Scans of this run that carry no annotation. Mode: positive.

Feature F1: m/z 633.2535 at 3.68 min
above 33% of base peak: 299.1394 633.2528
8-33%: 121.0630 205.1043 267.1081 300.1394 366.1549 427.1858 428.1555 429.1645 437.3347 456.3145 588.0532 631.6844

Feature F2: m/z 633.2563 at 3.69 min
above 33% of base peak: 633.2556
8-33%: 148.0737 190.0834 299.1401 513.2745 513.9805 630.1623
below 8%: 185.0905 194.0862 255.1075 275.0132 312.0348 358.0064 430.1748

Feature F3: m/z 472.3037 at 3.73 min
above 33% of base peak: 472.2971
8-33%: 82.0281 144.9916 303.0914 401.1821 401.3102 429.3314
below 8%: 185.1322 238.9058 282.7966 303.1302 403.1811 425.7954 450.2097

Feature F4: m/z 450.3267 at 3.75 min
above 33% of base peak: 414.3001
8-33%: 339.2675 415.3022 432.3076
below 8%: 135.1200 158.0829 163.1135 173.1322 203.1464 215.1764 276.8303 320.2392 389.2018 416.2926

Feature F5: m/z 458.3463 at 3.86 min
above 33% of base peak: 458.3472
8-33%: 95.0838 145.0998 157.9661 195.1381 215.0253 245.8908 251.2467 261.1881 297.2384 315.2592 355.7360 415.8792 416.9529

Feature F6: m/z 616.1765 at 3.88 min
above 33% of base peak: 616.1759
8-33%: 557.1635
below 8%: 145.1009 225.9996 267.9370 274.9278 478.9290 498.1546 557.0958 558.1655 559.1700 585.9801 603.4526 614.1804

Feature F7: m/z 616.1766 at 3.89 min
above 33% of base peak: 616.1763
8-33%: 557.1617 614.1816
below 8%: 267.9448 393.9735 413.9740 497.1446 498.1485 499.1440 543.1537 555.1634 558.1672 559.1644

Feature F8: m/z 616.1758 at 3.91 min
above 33% of base peak: 616.1767
8-33%: 557.1628
below 8%: 496.1573 497.1451 498.1488 499.1503 555.1705 558.1658 559.1699 614.1823

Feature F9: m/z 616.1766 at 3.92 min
above 33% of base peak: 616.1772
8-33%: 557.1628
below 8%: 496.1544 497.1354 498.1491 499.1509 555.1728 558.1669 559.1754 614.1798

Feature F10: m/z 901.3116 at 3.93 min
above 33% of base peak: 616.1749 617.1785
8-33%: 557.1638 618.1813
below 8%: 136.0756 558.1614 614.1834 615.1807 616.1108 657.2056 873.0266 875.1827 876.7973 901.3133

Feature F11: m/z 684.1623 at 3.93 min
above 33% of base peak: 521.1356 654.1771 656.1651 657.1755
8-33%: 155.1041 195.0830 499.1508 522.1362 531.7845 594.1627 595.1623 614.1602 667.1160 684.1599

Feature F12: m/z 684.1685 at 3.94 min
above 33% of base peak: 656.1633 657.1696
8-33%: 84.0440 499.1558 521.1414 539.1541 579.1409 595.1692 638.1581 641.8975 655.1824 667.6085 672.3447 684.1765

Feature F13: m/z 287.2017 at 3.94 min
above 33% of base peak: 201.0540
8-33%: 155.8563 171.0433 175.0761 192.1102 202.0612 218.1229
below 8%: 115.0525 135.0428 202.8964 218.9075 252.9071 254.9589 257.8779

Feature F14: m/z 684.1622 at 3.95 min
above 33% of base peak: 656.1718 657.1691
8-33%: 486.4083 521.1337 556.4417 593.1560 594.1749 638.1652 646.0022 656.0825 659.1685 682.1608
below 8%: 183.0706 598.4056

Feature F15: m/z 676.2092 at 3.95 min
above 33% of base peak: 616.1779 617.1802
8-33%: 287.1984 557.1717 633.2074 656.1702
below 8%: 171.0522 376.8710 404.9962 458.3028 463.2327 469.2348 614.1794 618.1718

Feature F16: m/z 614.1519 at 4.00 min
above 33% of base peak: 498.1478 557.1618 558.1638
8-33%: 497.1459 499.1570 572.1531
below 8%: 440.4284 477.2201 487.6618 543.1526 552.1594 555.1697 557.0099 611.2452

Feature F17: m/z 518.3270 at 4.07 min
above 33% of base peak: 184.0733 518.3267
8-33%: 104.1066 185.0747 268.9870 324.7462 360.1152 361.0951 380.9420 428.2484 449.2568 475.1375 487.3488 514.5612

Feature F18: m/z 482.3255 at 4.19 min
above 33% of base peak: 184.0709 338.2779
8-33%: 111.0780 129.1050 205.1247 307.2801 308.2955 337.2780 339.2749 461.2868 479.2975 480.3938 482.3207
below 8%: 227.1795

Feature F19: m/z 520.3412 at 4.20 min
above 33% of base peak: 184.0724 520.3419
below 8%: 185.0749 259.1201 337.2758 380.9934 385.2846 387.1558 441.1335 456.1391 469.2315 478.3051 481.2413 502.3283

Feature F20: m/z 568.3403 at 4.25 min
above 33% of base peak: 104.1085 184.0733 568.3429
8-33%: 111.1155 133.0259 294.0954 407.3198 507.2543 516.6506 566.3248
below 8%: 105.1065 326.0571 475.1602 566.2665

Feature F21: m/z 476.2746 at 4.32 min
above 33% of base peak: 337.2684 433.2314
8-33%: 97.0657 120.9326 230.1589 335.8203 345.2834 358.8234 385.2147 414.8333 415.2265 447.0001 456.3277 460.2801

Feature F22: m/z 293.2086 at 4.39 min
above 33% of base peak: 293.2101
8-33%: 97.0676 131.0848 157.0990 159.1156 201.1613 249.2188 291.1880
below 8%: 81.0709 184.0775 195.8888 211.8304 243.8996 275.2102

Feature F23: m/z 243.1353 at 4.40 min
above 33% of base peak: 243.1357
8-33%: 143.9711 177.1603 215.8883 233.9048
below 8%: 97.0991 210.8776

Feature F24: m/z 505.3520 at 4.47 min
above 33% of base peak: 505.3553
8-33%: 112.1173 184.0652 213.1647 243.0706 290.1022 302.0918 417.2757 434.8804 445.2414 464.1156 487.3362 503.2934 503.3501

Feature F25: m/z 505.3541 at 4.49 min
above 33% of base peak: 505.3497
8-33%: 184.0726 231.0848 235.1290 297.1285 325.1007 393.2902 407.3184 419.2090 471.3366 473.3372 486.3214 502.3301 503.3483

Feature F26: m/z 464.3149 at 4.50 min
above 33% of base peak: 292.3032 464.3157
8-33%: 293.3020 310.3080 331.2621 390.2701 401.3531 427.3138 429.3417 447.3542 448.3150 448.3446 461.2952
below 8%: 109.0615

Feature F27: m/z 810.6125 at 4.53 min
above 33% of base peak: 184.0726
below 8%: 185.0766 186.0750 208.1036 225.1897 270.8647 709.6234 716.0512 720.7316 750.7338 763.3930 805.6399 807.5840 808.5779

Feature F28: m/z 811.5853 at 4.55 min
above 33% of base peak: 184.0742
8-33%: 185.0767 767.4760
below 8%: 310.1754 312.0961 337.1982 472.2400 533.8094 652.1871 661.2130 743.2095 801.2115 807.5734 808.5787

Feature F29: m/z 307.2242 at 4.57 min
above 33% of base peak: 307.2248
8-33%: 111.0787 135.1151 137.0931 157.0993 165.1161 171.1100 217.1302 220.9061 231.0821 237.8673 243.9232 305.2130
below 8%: 200.8603

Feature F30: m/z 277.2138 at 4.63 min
above 33% of base peak: 277.2137
8-33%: 135.1160 156.9903 197.0514 228.9938 254.0522 268.9845
below 8%: 210.9191 234.8589 244.1004 247.0251

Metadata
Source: Homo sapiens
Instrument: maXis
Preparation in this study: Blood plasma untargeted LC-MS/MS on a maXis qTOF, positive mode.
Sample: method: LC-MS/MS positive mode maXis; time: 000 min after dosing; treatment: probe drugs (omeprazole, dextromethorphan, caffeine, midazolam); clinical group: before antibiotics; material: blood plasma
Title: INN - Drug Metabolism Blood
